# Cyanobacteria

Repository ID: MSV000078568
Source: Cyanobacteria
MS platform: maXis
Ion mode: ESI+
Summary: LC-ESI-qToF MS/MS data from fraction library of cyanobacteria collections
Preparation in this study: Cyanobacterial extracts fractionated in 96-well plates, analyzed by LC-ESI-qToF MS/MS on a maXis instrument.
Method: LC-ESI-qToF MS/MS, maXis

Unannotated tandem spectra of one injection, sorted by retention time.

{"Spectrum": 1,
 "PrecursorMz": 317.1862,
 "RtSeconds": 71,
 "masses": [91.0535, 107.9984, 109.1033, 110.1030, 134.9799, 144.1021, 152.0471, 162.9735, 163.1498, 178.9492, 180.9823, 181.9812, 208.9488, 213.0467, 240.9866, 255.9501, 256.9616, 258.9700, 274.9254, 280.9320, 314.9962, 315.2245],
 "heights": [78, 88, 88, 73, 85, 76, 91, 301, 72, 93, 392, 76, 83, 72, 638, 83, 75, 78, 91, 76, 83, 999]}

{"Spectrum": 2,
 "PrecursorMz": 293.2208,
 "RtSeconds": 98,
 "masses": [136.9284, 137.0029, 160.1322, 162.1449, 168.9563, 210.9637, 216.9966, 221.9511, 223.1621, 234.9708, 235.0165, 254.9450, 273.0480, 273.2194, 273.8837, 273.9166, 274.9449, 275.2221, 275.9719, 279.1971, 291.1927, 291.2250],
 "heights": [138, 167, 999, 129, 135, 132, 129, 126, 140, 120, 126, 149, 123, 446, 140, 123, 147, 161, 153, 147, 218, 278]}

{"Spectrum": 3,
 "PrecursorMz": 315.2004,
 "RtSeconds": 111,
 "masses": [111.0464, 118.0879, 125.0565, 153.0599, 159.9785, 162.9769, 166.9992, 179.9678, 210.1207, 212.9535, 221.0746, 235.0531, 235.1293, 237.9751, 239.0905, 242.8118, 252.9571, 266.9154, 281.8929, 295.8676, 313.2067, 313.3067],
 "heights": [455, 309, 390, 528, 390, 333, 317, 374, 333, 341, 357, 374, 309, 301, 292, 292, 325, 430, 447, 366, 999, 301]}

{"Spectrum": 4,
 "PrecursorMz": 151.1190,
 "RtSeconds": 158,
 "masses": [74.9408, 107.0740, 117.9345, 120.0784, 132.0021, 133.0084, 134.0936, 135.1059, 137.9360, 137.9593],
 "heights": [250, 269, 243, 903, 192, 237, 647, 999, 295, 314]}

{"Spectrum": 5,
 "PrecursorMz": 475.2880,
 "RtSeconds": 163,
 "masses": [120.0875, 173.0722, 176.9755, 179.1019, 255.1261, 256.0103, 296.1380, 297.2174, 298.1236, 337.2028, 343.9844, 363.9025, 390.1993, 398.0910, 400.1977, 415.1687, 416.9746, 433.2591, 438.2344, 448.3040, 456.8876, 458.1430],
 "heights": [999, 740, 740, 809, 999, 758, 809, 844, 723, 723, 758, 999, 775, 758, 861, 809, 844, 723, 878, 999, 792, 740]}

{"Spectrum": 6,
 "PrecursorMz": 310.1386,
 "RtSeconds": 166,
 "masses": [117.0718, 136.9749, 154.8862, 177.0655, 191.1298, 214.9902, 222.9362, 230.9594, 231.0985, 232.0946, 233.0048, 248.9827, 249.1491, 249.9254, 251.0243, 266.9809, 274.9284, 279.7325, 292.1505, 293.1533, 296.2236, 308.1467],
 "heights": [147, 126, 113, 147, 139, 124, 118, 219, 121, 134, 118, 111, 113, 116, 118, 129, 124, 147, 855, 440, 142, 999]}

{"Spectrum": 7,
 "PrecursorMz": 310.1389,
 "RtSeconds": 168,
 "masses": [103.0750, 161.1180, 178.0863, 206.9833, 220.0937, 232.9684, 242.9081, 243.1034, 248.9672, 250.0010, 262.0042, 266.9781, 270.9121, 272.1152, 281.1753, 286.1916, 292.1525, 293.1524, 307.9280, 308.1475, 308.1883, 308.2179],
 "heights": [63, 79, 58, 71, 63, 60, 60, 66, 62, 60, 72, 58, 64, 66, 60, 66, 345, 74, 58, 999, 126, 63]}

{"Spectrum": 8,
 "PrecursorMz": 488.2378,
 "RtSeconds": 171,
 "masses": [182.1260, 186.1170, 192.9965, 196.0766, 205.1051, 217.0875, 244.1335, 247.1152, 257.1823, 285.1805, 310.1640, 311.1670, 332.9239, 393.1585, 408.1613, 412.8978, 413.2645, 460.1425, 469.2260, 475.2815, 486.2299, 486.3612],
 "heights": [62, 70, 62, 65, 98, 84, 999, 60, 93, 93, 281, 77, 74, 74, 77, 91, 198, 66, 67, 135, 76, 62]}

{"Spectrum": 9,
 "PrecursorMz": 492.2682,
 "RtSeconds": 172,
 "masses": [124.0772, 241.1065, 243.0535, 244.1338, 245.1353, 249.1835, 251.0808, 251.9485, 273.1563, 291.0652, 291.9484, 321.1232, 337.1113, 379.1255, 382.2776, 382.9586, 390.1834, 402.1221, 410.9673, 413.2712, 425.1679, 446.2168],
 "heights": [88, 163, 92, 999, 168, 100, 98, 90, 100, 86, 98, 96, 86, 86, 98, 96, 106, 82, 82, 121, 94, 112]}

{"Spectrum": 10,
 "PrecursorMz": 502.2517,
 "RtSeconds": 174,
 "masses": [60.8932, 100.1120, 101.1120, 146.1186, 204.1081, 205.1042, 214.0350, 244.1330, 246.1685, 250.2998, 255.0784, 258.1667, 271.2003, 295.2280, 355.2633, 367.7421, 402.7650, 428.2793, 455.8719, 457.0706, 487.2682, 500.3753],
 "heights": [54, 251, 64, 64, 63, 60, 66, 999, 63, 60, 57, 58, 54, 64, 63, 56, 72, 54, 62, 56, 54, 92]}

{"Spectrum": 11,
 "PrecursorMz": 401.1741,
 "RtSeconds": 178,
 "masses": [103.0526, 119.0845, 130.1306, 131.0469, 151.0989, 169.0829, 179.0511, 188.0478, 216.1356, 221.9687, 223.0905, 224.0960, 229.0552, 234.9278, 241.0570, 319.9370, 360.1848, 377.0055, 380.2186, 384.2561, 395.2417, 399.1671],
 "heights": [636, 610, 480, 493, 778, 662, 688, 558, 584, 674, 506, 999, 636, 558, 688, 649, 493, 636, 584, 700, 558, 545]}

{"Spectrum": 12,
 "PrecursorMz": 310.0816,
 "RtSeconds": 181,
 "masses": [121.0619, 128.9510, 133.9232, 135.1231, 140.1034, 147.0821, 165.0637, 180.9839, 182.8973, 191.1050, 197.1366, 204.1507, 207.0834, 230.8838, 233.1141, 233.1475, 257.0905, 265.0140, 291.1978, 308.1548, 308.1923, 308.2286],
 "heights": [614, 661, 768, 691, 599, 999, 614, 707, 645, 645, 691, 814, 845, 645, 768, 599, 784, 630, 922, 599, 753, 661]}

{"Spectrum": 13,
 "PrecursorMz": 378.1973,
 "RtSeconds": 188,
 "masses": [138.0620, 175.1160, 183.0183, 185.0100, 191.1049, 197.1057, 207.1422, 235.0865, 256.0960, 281.1883, 300.9297, 302.1492, 302.8655, 303.3054, 311.1830, 347.3539, 351.0717, 358.3296, 362.1971, 364.3085, 370.8654, 376.2115],
 "heights": [494, 565, 494, 474, 515, 474, 676, 525, 474, 575, 525, 535, 575, 504, 474, 575, 595, 555, 494, 494, 565, 999]}

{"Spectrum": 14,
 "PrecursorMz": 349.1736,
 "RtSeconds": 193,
 "masses": [96.0562, 113.0216, 141.0587, 155.0667, 169.0495, 170.0508, 177.0892, 183.0651, 184.0728, 185.0695, 191.0746, 191.1021, 223.0875, 229.1538, 229.8508, 308.1127, 323.2622, 326.1769, 327.0981, 331.1942, 347.1829, 347.2561],
 "heights": [117, 117, 244, 136, 444, 115, 120, 999, 652, 124, 122, 117, 122, 186, 124, 117, 120, 124, 124, 129, 120, 269]}

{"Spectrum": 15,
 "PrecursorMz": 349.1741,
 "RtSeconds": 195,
 "masses": [128.0646, 140.0798, 141.0567, 147.0569, 155.0703, 169.0478, 170.0511, 171.0706, 173.9290, 183.0653, 184.0719, 193.1677, 261.1384, 277.0899, 278.0677, 279.0924, 297.1071, 324.9960, 331.1871, 338.3874, 347.1402, 347.2313],
 "heights": [51, 47, 93, 54, 91, 405, 92, 51, 47, 999, 290, 46, 47, 47, 46, 132, 85, 48, 49, 58, 51, 97]}

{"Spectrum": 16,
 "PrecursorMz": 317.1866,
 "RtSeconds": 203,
 "masses": [136.9468, 139.0385, 146.1125, 149.0600, 149.0977, 153.0567, 160.1293, 165.0456, 165.0919, 173.1374, 179.0990, 192.1155, 197.9669, 219.1940, 251.0839, 263.1709, 280.2682, 285.0614, 299.1670, 302.9069, 315.1579, 315.2249],
 "heights": [90, 110, 101, 97, 115, 169, 92, 108, 108, 88, 99, 135, 108, 92, 90, 90, 115, 106, 106, 99, 156, 999]}

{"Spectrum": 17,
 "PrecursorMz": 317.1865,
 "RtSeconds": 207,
 "masses": [109.1051, 153.0553, 154.0651, 155.0722, 158.9633, 165.0942, 169.0104, 193.0960, 204.9302, 207.1090, 209.1382, 232.9772, 239.1487, 261.0933, 270.1428, 274.8984, 277.2389, 292.1115, 299.1587, 306.2472, 315.1457, 315.2269],
 "heights": [131, 141, 90, 115, 109, 98, 92, 98, 105, 107, 100, 92, 86, 94, 119, 98, 115, 98, 157, 96, 105, 999]}

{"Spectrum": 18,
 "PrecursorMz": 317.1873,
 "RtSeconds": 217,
 "masses": [66.9016, 139.0363, 145.1043, 179.0751, 179.9628, 180.9838, 187.1568, 201.8206, 229.1908, 232.9925, 237.1685, 240.9922, 249.1810, 259.1649, 263.1613, 270.9184, 273.2155, 280.2650, 296.7818, 297.2276, 315.1049, 315.2249],
 "heights": [71, 82, 62, 84, 59, 71, 70, 74, 59, 70, 60, 98, 71, 60, 67, 90, 68, 74, 94, 60, 116, 999]}

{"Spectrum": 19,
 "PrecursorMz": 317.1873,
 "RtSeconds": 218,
 "masses": [100.9989, 145.0924, 145.9035, 149.0564, 149.1391, 163.1572, 175.0118, 186.1158, 195.0777, 198.1099, 202.1034, 237.8860, 238.9014, 239.1602, 240.9897, 246.9838, 274.0713, 276.9443, 278.0346, 279.1039, 285.2263, 315.2256],
 "heights": [55, 61, 75, 58, 71, 68, 71, 72, 98, 69, 63, 62, 76, 133, 72, 55, 62, 59, 55, 59, 59, 999]}

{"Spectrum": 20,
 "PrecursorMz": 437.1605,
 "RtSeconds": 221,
 "masses": [141.0706, 158.9760, 177.1740, 268.8724, 284.9575, 311.1797, 319.2365, 328.9244, 339.3690, 367.2003, 369.0746, 391.0014, 396.1125, 396.2551, 404.2195, 415.1321, 435.2361, 435.2781],
 "heights": [571, 682, 729, 587, 714, 698, 745, 602, 571, 714, 571, 999, 587, 571, 745, 634, 793, 619]}

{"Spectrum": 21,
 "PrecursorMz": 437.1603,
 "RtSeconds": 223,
 "masses": [197.9561, 220.9801, 229.0858, 244.9029, 257.8410, 298.9833, 300.2334, 319.9055, 320.3185, 322.1984, 326.8750, 329.2208, 331.1404, 335.1713, 357.9762, 360.8768, 360.9561, 415.2380, 417.1782, 421.7827, 423.2262, 434.2856],
 "heights": [487, 537, 599, 512, 637, 537, 462, 574, 549, 737, 474, 537, 512, 512, 587, 474, 487, 462, 474, 687, 474, 999]}

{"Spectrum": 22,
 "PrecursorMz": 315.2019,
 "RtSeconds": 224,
 "masses": [98.0673, 107.0843, 123.0864, 130.9672, 145.0636, 150.0297, 151.0769, 152.0812, 153.0544, 155.0744, 159.9709, 207.1120, 212.8548, 227.0994, 239.1616, 266.9771, 267.1599, 267.2340, 288.9174, 297.9381, 313.1789, 313.2104],
 "heights": [325, 317, 447, 349, 325, 390, 390, 366, 317, 309, 349, 341, 406, 374, 999, 414, 349, 309, 374, 325, 390, 617]}

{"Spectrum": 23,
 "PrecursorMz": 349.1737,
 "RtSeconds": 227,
 "masses": [109.0678, 113.0619, 153.0534, 163.0744, 168.0783, 184.0748, 189.1255, 195.1027, 197.0825, 207.1035, 222.8442, 223.0964, 224.1004, 225.1030, 235.1355, 237.1135, 273.1421, 316.1996, 317.1775, 331.1906, 332.1882, 347.2595],
 "heights": [72, 71, 223, 90, 930, 118, 67, 85, 91, 96, 66, 999, 135, 76, 77, 70, 83, 125, 90, 90, 90, 69]}

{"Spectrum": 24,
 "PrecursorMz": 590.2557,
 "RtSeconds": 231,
 "masses": [135.0815, 170.1247, 242.1644, 266.0970, 283.1336, 285.1357, 301.0888, 321.2519, 348.9023, 375.1887, 376.1836, 378.1155, 392.1906, 423.2220, 476.9459, 511.1461, 525.2079, 539.9967, 542.6306, 546.2773, 564.3188, 569.2927],
 "heights": [403, 479, 411, 378, 470, 378, 344, 386, 411, 999, 344, 420, 344, 370, 370, 420, 386, 353, 353, 714, 470, 462]}

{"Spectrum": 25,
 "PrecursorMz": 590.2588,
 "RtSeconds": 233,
 "masses": [170.1117, 235.1385, 258.2882, 260.9393, 272.1382, 282.8524, 291.1503, 359.2268, 375.1830, 386.8857, 394.2341, 419.1958, 441.3094, 447.2067, 470.1012, 492.2346, 518.2867, 527.1794, 529.3331, 546.2855, 564.3312, 588.0963],
 "heights": [403, 476, 486, 403, 476, 486, 412, 504, 999, 568, 458, 476, 385, 696, 412, 696, 385, 403, 476, 614, 742, 403]}

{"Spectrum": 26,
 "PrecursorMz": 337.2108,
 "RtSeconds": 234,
 "masses": [92.0566, 114.0595, 116.0730, 127.0355, 135.0005, 139.0363, 142.0814, 151.1185, 151.1528, 162.9489, 175.1039, 181.0824, 186.9283, 211.0069, 258.9792, 283.2071, 291.1977, 305.2115, 307.2056, 316.1320, 319.2152, 322.2379],
 "heights": [694, 805, 818, 666, 666, 707, 638, 666, 652, 652, 735, 735, 680, 749, 777, 791, 749, 999, 638, 638, 916, 999]}

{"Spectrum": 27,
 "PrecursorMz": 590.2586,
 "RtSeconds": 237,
 "masses": [207.1408, 228.1771, 251.1851, 259.1042, 292.1162, 341.2189, 352.8749, 359.2183, 374.9305, 375.1906, 376.1872, 419.2389, 420.2801, 446.2256, 448.2046, 463.2076, 524.8478, 546.2766, 546.4048, 547.2895, 548.3040, 557.4072],
 "heights": [328, 378, 328, 314, 985, 307, 435, 592, 300, 999, 628, 443, 314, 335, 435, 492, 321, 742, 378, 400, 350, 328]}

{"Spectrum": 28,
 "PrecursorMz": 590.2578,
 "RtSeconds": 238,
 "masses": [173.0826, 196.0096, 278.9178, 300.9160, 340.1685, 348.1888, 349.2031, 355.1582, 359.2173, 371.9775, 375.1986, 393.2112, 407.2130, 447.2134, 453.1232, 457.8363, 471.2491, 474.8016, 503.8671, 509.9051, 512.2484, 546.2767],
 "heights": [447, 437, 489, 500, 447, 552, 427, 468, 697, 427, 520, 447, 583, 822, 458, 489, 552, 458, 531, 489, 437, 999]}

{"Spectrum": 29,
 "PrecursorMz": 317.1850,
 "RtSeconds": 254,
 "masses": [109.1021, 121.0970, 130.0809, 139.0388, 140.0447, 149.0955, 153.0581, 161.0923, 167.0674, 189.1684, 193.0740, 197.1368, 207.0292, 239.1276, 239.1615, 239.9898, 249.2435, 273.1093, 277.1466, 301.2097, 315.1052, 315.2258],
 "heights": [110, 110, 160, 99, 99, 152, 134, 123, 120, 110, 99, 104, 126, 118, 107, 104, 166, 120, 118, 128, 107, 999]}

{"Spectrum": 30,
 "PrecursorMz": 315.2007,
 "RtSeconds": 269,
 "masses": [97.0711, 107.0845, 125.0745, 126.9685, 137.0543, 149.0641, 151.0797, 163.0787, 167.0457, 167.9185, 177.0658, 203.0354, 232.0101, 235.1297, 235.1653, 255.1169, 257.1962, 272.1582, 277.2329, 279.2274, 281.2490, 313.2143],
 "heights": [762, 948, 643, 677, 812, 796, 999, 779, 745, 745, 694, 694, 863, 677, 796, 796, 677, 982, 812, 643, 626, 779]}

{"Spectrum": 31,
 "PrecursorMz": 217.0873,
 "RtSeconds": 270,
 "masses": [97.0279, 125.0945, 132.9420, 133.0888, 137.0682, 138.0716, 141.9867, 144.0711, 149.0980, 155.0944, 159.9862, 176.0717, 194.1038, 199.9992, 215.0879],
 "heights": [451, 397, 483, 408, 580, 376, 505, 537, 580, 515, 505, 397, 376, 397, 999]}

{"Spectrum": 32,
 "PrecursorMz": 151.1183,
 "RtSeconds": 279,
 "masses": [107.0824, 108.0874, 109.9278, 110.0112, 111.9668, 120.0827, 121.0796, 130.9697, 134.0950, 135.1039, 136.1060, 149.0276],
 "heights": [93, 129, 91, 186, 93, 119, 96, 101, 119, 999, 347, 98]}

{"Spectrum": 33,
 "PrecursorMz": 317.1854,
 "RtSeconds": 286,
 "masses": [56.9761, 122.9938, 126.0643, 133.1003, 147.0812, 158.1069, 168.0964, 177.0498, 189.0835, 208.1098, 213.1918, 220.9328, 228.0120, 237.1259, 239.9836, 251.1001, 258.2756, 269.1174, 271.0792, 315.1909, 315.2265, 315.2697],
 "heights": [82, 67, 75, 83, 75, 80, 64, 75, 72, 83, 85, 64, 66, 93, 66, 83, 69, 90, 63, 67, 999, 104]}

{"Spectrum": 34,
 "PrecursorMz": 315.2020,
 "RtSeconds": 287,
 "masses": [95.0838, 126.0910, 141.0517, 153.0531, 158.9710, 164.9206, 165.0969, 168.0679, 168.0963, 187.0562, 187.1624, 191.0693, 232.9350, 233.1263, 272.0298, 277.1497, 278.1509, 279.1605, 293.9168, 313.1060, 313.1615, 313.2088],
 "heights": [500, 466, 416, 308, 449, 391, 308, 399, 424, 300, 449, 366, 350, 300, 325, 416, 491, 374, 366, 441, 350, 999]}

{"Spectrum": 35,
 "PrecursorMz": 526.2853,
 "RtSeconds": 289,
 "masses": [123.1196, 186.0807, 223.0938, 240.9616, 242.9329, 249.1367, 270.9842, 272.9791, 297.1456, 299.2000, 331.2200, 382.1963, 383.2044, 384.8887, 385.0058, 386.2286, 441.8364, 450.2357, 457.8665, 469.8598, 485.2064, 501.1648],
 "heights": [999, 600, 630, 584, 722, 707, 600, 630, 692, 600, 799, 630, 753, 722, 707, 661, 600, 722, 722, 692, 722, 630]}

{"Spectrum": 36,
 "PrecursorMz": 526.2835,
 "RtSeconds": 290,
 "masses": [186.0854, 207.1120, 223.1329, 249.1899, 271.1131, 278.1740, 310.2609, 318.0256, 320.3253, 344.1926, 360.4192, 361.2355, 426.9298, 432.8699, 446.1792, 447.9123, 449.9905, 452.0017, 454.8231, 464.9946, 486.9914, 511.3888],
 "heights": [894, 841, 701, 666, 824, 701, 736, 736, 788, 771, 753, 928, 911, 666, 683, 718, 999, 701, 683, 771, 841, 736]}

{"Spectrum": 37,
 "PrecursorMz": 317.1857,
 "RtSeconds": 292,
 "masses": [107.0513, 111.0401, 121.1012, 139.0386, 145.1235, 155.0669, 157.0079, 159.1189, 183.0076, 205.0670, 230.9381, 249.1709, 254.0720, 255.9401, 258.9247, 271.9444, 277.1164, 297.1075, 315.0839, 315.1116, 315.1616, 315.2250],
 "heights": [118, 102, 95, 122, 113, 127, 90, 102, 111, 92, 122, 90, 115, 113, 95, 92, 129, 118, 127, 97, 102, 999]}

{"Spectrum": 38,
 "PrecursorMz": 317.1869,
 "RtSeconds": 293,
 "masses": [91.0780, 101.0028, 109.0885, 121.0993, 133.1001, 138.0691, 142.0790, 149.0929, 153.0937, 155.0658, 162.9742, 190.8987, 201.1598, 214.9147, 219.9016, 238.1192, 257.1863, 263.1871, 274.9117, 277.0601, 294.1042, 315.2260],
 "heights": [87, 87, 87, 87, 91, 123, 127, 99, 82, 106, 80, 80, 82, 80, 95, 106, 101, 91, 78, 91, 80, 999]}

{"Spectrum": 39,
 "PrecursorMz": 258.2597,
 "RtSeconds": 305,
 "masses": [52.0029, 101.9508, 120.9983, 130.0829, 136.9701, 151.1086, 171.0001, 172.0527, 173.1584, 177.1659, 180.1365, 181.9647, 187.1648, 192.9409, 209.9129, 211.0212, 219.0910, 220.0255, 227.0152, 231.0468, 245.1423, 256.2627],
 "heights": [481, 398, 368, 300, 360, 360, 346, 300, 405, 368, 316, 293, 300, 999, 285, 308, 308, 443, 428, 323, 293, 841]}

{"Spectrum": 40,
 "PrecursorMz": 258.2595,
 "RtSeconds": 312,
 "masses": [162.9730, 189.9544, 196.9579, 197.9196, 213.9709, 218.0147, 256.2077, 256.2633, 256.3035],
 "heights": [428, 527, 472, 494, 472, 450, 472, 999, 615]}

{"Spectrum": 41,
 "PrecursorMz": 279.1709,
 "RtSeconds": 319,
 "masses": [109.1054, 135.1141, 137.0953, 137.1289, 151.1140, 160.9920, 195.9210, 195.9488, 200.9967, 201.0813, 216.9179, 218.9268, 219.1446, 220.9331, 223.0377, 225.1523, 245.8881, 251.2423, 258.0649, 275.1137, 276.1476, 277.1436],
 "heights": [999, 684, 807, 789, 789, 789, 719, 719, 877, 736, 877, 894, 719, 807, 771, 894, 771, 771, 736, 824, 877, 912]}

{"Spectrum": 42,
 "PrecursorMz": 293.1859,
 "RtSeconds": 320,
 "masses": [109.0992, 132.0878, 140.1226, 142.1173, 149.0180, 158.1171, 158.9663, 160.0845, 160.1340, 161.1284, 167.0392, 179.1395, 188.9306, 214.0818, 215.1399, 230.9991, 251.9776, 260.0246, 265.2478, 273.2151, 278.1348, 291.1581],
 "heights": [141, 141, 162, 162, 272, 148, 289, 166, 999, 148, 141, 169, 134, 145, 198, 145, 138, 138, 166, 166, 138, 141]}

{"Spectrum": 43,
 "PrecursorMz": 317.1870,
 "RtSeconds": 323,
 "masses": [111.0445, 113.0621, 125.0632, 139.0389, 168.0036, 171.1150, 177.1055, 179.0729, 199.1730, 229.2033, 230.9416, 241.1317, 258.2822, 259.9411, 261.0971, 294.2720, 296.1179, 299.2037, 301.2307, 315.0987, 315.1600, 315.2259],
 "heights": [69, 79, 74, 69, 72, 72, 77, 64, 72, 61, 64, 61, 61, 63, 71, 77, 75, 64, 75, 96, 118, 999]}

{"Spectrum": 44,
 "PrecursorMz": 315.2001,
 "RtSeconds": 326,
 "masses": [78.1135, 139.0410, 151.1112, 183.1449, 189.1271, 193.0793, 197.0500, 215.1365, 224.9786, 235.1720, 253.0709, 258.2817, 258.9408, 275.1989, 276.0444, 296.2954, 300.1813, 302.9660, 313.1341, 313.2077, 313.2348, 313.2749],
 "heights": [731, 963, 874, 731, 678, 642, 713, 695, 767, 624, 820, 803, 767, 642, 785, 678, 803, 695, 731, 999, 820, 660]}

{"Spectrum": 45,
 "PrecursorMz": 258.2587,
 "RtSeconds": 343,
 "masses": [72.0516, 120.9832, 137.0985, 147.1198, 153.1259, 159.1418, 160.9262, 175.1515, 179.9657, 189.0863, 197.1005, 201.1572, 203.1458, 205.8800, 207.1724, 219.2092, 236.9238, 239.1499, 240.2738, 255.3202, 256.2598, 256.2991],
 "heights": [429, 470, 420, 540, 400, 440, 390, 390, 400, 450, 420, 390, 400, 390, 709, 570, 649, 529, 420, 440, 429, 999]}

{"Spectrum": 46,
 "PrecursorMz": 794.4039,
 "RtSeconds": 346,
 "masses": [226.9531, 239.0818, 384.8894, 468.2706, 482.2231, 513.2949, 543.3096, 548.8735, 556.9011, 566.3403, 567.3397, 618.8703, 695.3944, 717.0574, 717.8301, 722.4056, 722.5713, 723.4195, 724.4061, 746.4572, 767.4926, 773.1857],
 "heights": [267, 321, 299, 214, 230, 262, 486, 235, 240, 235, 219, 235, 294, 278, 235, 999, 224, 881, 347, 219, 347, 251]}

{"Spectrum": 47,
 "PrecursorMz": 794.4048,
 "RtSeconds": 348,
 "masses": [114.1244, 257.1132, 262.9779, 274.1442, 338.9811, 373.1609, 400.2632, 452.9503, 463.3193, 494.2581, 502.8144, 543.3126, 581.3616, 643.2241, 701.7426, 705.8383, 710.8104, 722.4110, 723.4080, 724.4185, 754.0365, 766.4775],
 "heights": [154, 163, 138, 138, 160, 144, 179, 141, 151, 147, 141, 192, 176, 147, 163, 157, 167, 999, 285, 272, 141, 179]}

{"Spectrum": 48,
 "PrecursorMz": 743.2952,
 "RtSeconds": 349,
 "masses": [197.0186, 199.0356, 239.0265, 265.0481, 277.0829, 339.0658, 339.1904, 364.0591, 367.2259, 371.1540, 377.1746, 378.1777, 427.2411, 428.2589, 503.1899, 504.1945, 522.2268, 535.2096, 581.1907, 627.2643, 657.2850, 725.3296],
 "heights": [534, 382, 479, 347, 534, 395, 375, 347, 999, 382, 347, 354, 722, 569, 458, 451, 354, 430, 444, 368, 395, 645]}

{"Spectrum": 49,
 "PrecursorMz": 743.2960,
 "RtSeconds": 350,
 "masses": [226.9534, 237.0539, 359.1608, 367.2276, 377.1702, 378.1743, 409.1897, 427.2424, 432.2170, 508.2453, 509.2135, 553.2275, 581.1797, 629.3172, 651.3231, 675.3041, 676.3115, 679.3378, 693.3180, 697.3702, 725.3491, 726.3544],
 "heights": [401, 415, 415, 734, 999, 401, 462, 496, 550, 415, 374, 408, 489, 435, 387, 619, 415, 517, 489, 449, 802, 394]}

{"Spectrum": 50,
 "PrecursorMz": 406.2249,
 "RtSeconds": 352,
 "masses": [135.0169, 161.0949, 178.9611, 202.0500, 231.0746, 234.8949, 264.9562, 267.1044, 270.9681, 272.1090, 273.1733, 283.0536, 325.2801, 335.2225, 339.2010, 341.8076, 360.8808, 365.8907, 366.1686, 368.1281, 387.1580, 403.2009],
 "heights": [830, 999, 762, 745, 863, 796, 796, 762, 863, 745, 643, 711, 897, 762, 728, 728, 796, 762, 660, 677, 694, 728]}

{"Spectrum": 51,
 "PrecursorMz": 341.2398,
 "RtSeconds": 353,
 "masses": [163.0813, 214.9299, 226.9020, 240.2383, 258.2503, 258.8645, 303.0290, 305.1662, 312.8813, 321.0385, 326.1383, 327.1986, 339.1945, 339.2781],
 "heights": [155, 182, 170, 287, 155, 147, 228, 151, 182, 174, 205, 147, 999, 136]}

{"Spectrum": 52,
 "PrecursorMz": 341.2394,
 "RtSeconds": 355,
 "masses": [129.0619, 135.0007, 173.1274, 177.0816, 185.1187, 260.2074, 270.9713, 278.1877, 279.1874, 282.2776, 295.2216, 298.8562, 306.1330, 325.2190, 326.2043, 328.2038, 338.3514, 339.1534, 339.1912, 339.2502],
 "heights": [351, 361, 342, 379, 361, 481, 324, 425, 425, 518, 370, 388, 388, 407, 407, 518, 361, 333, 999, 416]}

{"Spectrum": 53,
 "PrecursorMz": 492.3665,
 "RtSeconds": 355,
 "masses": [91.0725, 135.1163, 164.1552, 174.0370, 206.9292, 220.2038, 234.2275, 243.1440, 276.2347, 295.2407, 301.2134, 354.9113, 360.2914, 365.1604, 372.3216, 375.8560, 390.3376, 391.3397, 428.2444, 436.3587, 456.3793, 490.2719],
 "heights": [323, 359, 359, 352, 330, 330, 345, 345, 374, 445, 352, 338, 352, 424, 999, 352, 539, 819, 467, 367, 949, 417]}

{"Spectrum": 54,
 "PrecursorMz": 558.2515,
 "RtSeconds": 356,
 "masses": [158.9588, 209.0497, 210.1615, 225.1105, 272.9303, 288.9198, 299.0457, 338.2859, 381.1436, 488.8119, 488.9702, 495.2683, 498.1904, 510.7963, 512.8758, 515.2124, 518.0296, 528.4740, 537.2827, 540.2659, 555.2720, 555.3306],
 "heights": [885, 999, 770, 835, 786, 835, 786, 721, 753, 770, 786, 655, 999, 802, 934, 868, 885, 705, 721, 753, 721, 770]}

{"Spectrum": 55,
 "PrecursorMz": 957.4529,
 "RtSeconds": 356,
 "masses": [276.9582, 317.9270, 338.2054, 405.1250, 419.1845, 420.9174, 446.7982, 448.5452, 548.3464, 560.3102, 599.0179, 604.6552, 605.7711, 617.1749, 623.7810, 627.7326, 663.0540, 732.1813, 879.6901, 886.3055, 902.6448, 955.5692],
 "heights": [711, 979, 845, 711, 768, 691, 787, 999, 749, 730, 960, 883, 711, 730, 691, 691, 826, 826, 787, 730, 807, 711]}

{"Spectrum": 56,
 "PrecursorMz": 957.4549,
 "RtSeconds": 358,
 "masses": [158.9613, 318.0298, 322.9056, 333.9454, 358.1310, 471.8940, 548.2398, 558.2964, 641.3641, 693.3413, 764.3981, 790.3074, 827.8187, 835.4239, 855.7908, 867.8074, 870.4970, 871.5539, 880.8588, 883.3879, 891.5016, 937.9633],
 "heights": [558, 493, 506, 610, 623, 558, 584, 999, 532, 506, 636, 519, 506, 623, 610, 493, 558, 532, 571, 558, 584, 636]}

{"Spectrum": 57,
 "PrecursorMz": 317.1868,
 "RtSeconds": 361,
 "masses": [135.0123, 139.0342, 139.0787, 163.1143, 167.0637, 173.1300, 190.0972, 196.0991, 203.1034, 209.1128, 227.1357, 230.0414, 231.0383, 258.2725, 272.1286, 281.1789, 292.9084, 293.8967, 297.1046, 315.1013, 315.1562, 315.2248],
 "heights": [91, 69, 76, 72, 70, 90, 70, 118, 69, 76, 79, 69, 79, 90, 72, 86, 74, 76, 74, 202, 157, 999]}

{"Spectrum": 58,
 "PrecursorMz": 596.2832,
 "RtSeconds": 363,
 "masses": [166.0877, 218.1146, 226.9436, 251.2009, 257.1002, 258.8929, 264.9299, 283.1911, 316.1445, 350.9193, 363.1882, 364.1931, 383.1967, 384.2253, 401.2037, 425.8536, 451.2586, 476.2856, 483.2487, 497.2840, 550.8505, 594.3093],
 "heights": [202, 439, 232, 262, 207, 227, 202, 237, 232, 207, 999, 247, 469, 268, 272, 212, 222, 237, 308, 202, 227, 237]}

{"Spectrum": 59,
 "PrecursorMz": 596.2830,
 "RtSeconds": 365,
 "masses": [135.0030, 196.1324, 200.9570, 210.0459, 240.1224, 253.1282, 263.1371, 264.1411, 301.1372, 325.0610, 363.1912, 380.1999, 382.1964, 383.1891, 401.2029, 458.9614, 476.8983, 497.2621, 576.3211, 577.8840, 586.1732, 594.3128],
 "heights": [306, 258, 247, 263, 247, 295, 784, 414, 236, 269, 999, 279, 247, 779, 483, 306, 242, 269, 242, 290, 263, 322]}

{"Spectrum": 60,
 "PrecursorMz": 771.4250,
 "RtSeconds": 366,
 "masses": [135.0054, 170.0808, 177.1214, 226.9499, 242.0006, 253.1062, 294.9345, 361.0547, 430.9191, 520.8451, 542.9556, 567.1498, 570.4523, 596.3194, 655.7631, 679.8338, 692.0527, 692.1574, 713.9649, 724.1653, 742.6456, 768.5341],
 "heights": [431, 465, 379, 999, 431, 482, 396, 345, 413, 362, 370, 370, 431, 482, 388, 345, 370, 491, 413, 370, 396, 698]}

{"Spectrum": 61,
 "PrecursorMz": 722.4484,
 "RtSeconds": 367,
 "masses": [125.0611, 133.0866, 226.0576, 226.9679, 235.1358, 258.9093, 269.9669, 270.9746, 281.1356, 291.2285, 298.1688, 328.8962, 335.1200, 361.0811, 431.1256, 457.8499, 577.8270, 596.3278, 643.9814, 655.8701, 658.8695, 673.2772],
 "heights": [999, 724, 810, 620, 758, 706, 689, 896, 706, 792, 844, 654, 775, 672, 896, 844, 620, 741, 930, 965, 654, 620]}

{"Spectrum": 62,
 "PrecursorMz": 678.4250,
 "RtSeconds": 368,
 "masses": [133.0845, 221.1371, 226.0218, 247.1437, 247.2112, 291.2289, 305.0480, 335.8421, 337.1413, 403.2449, 406.2589, 459.9512, 539.1425, 542.1541, 603.1100, 630.8915, 631.4014, 650.2319, 661.4639, 662.4371],
 "heights": [888, 777, 800, 933, 800, 999, 866, 999, 999, 822, 977, 977, 800, 955, 800, 910, 910, 955, 710, 822]}

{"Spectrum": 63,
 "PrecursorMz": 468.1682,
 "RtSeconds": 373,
 "masses": [122.0975, 149.0349, 222.9158, 234.9315, 236.0947, 248.2114, 265.1473, 268.1072, 271.1155, 271.8891, 296.0426, 302.2433, 310.1423, 315.0245, 331.9521, 373.3032, 405.2969, 418.8625, 440.7836, 444.1944, 466.3113, 466.5316],
 "heights": [297, 285, 214, 220, 231, 318, 274, 483, 209, 362, 269, 214, 291, 313, 214, 214, 242, 242, 231, 231, 247, 999]}
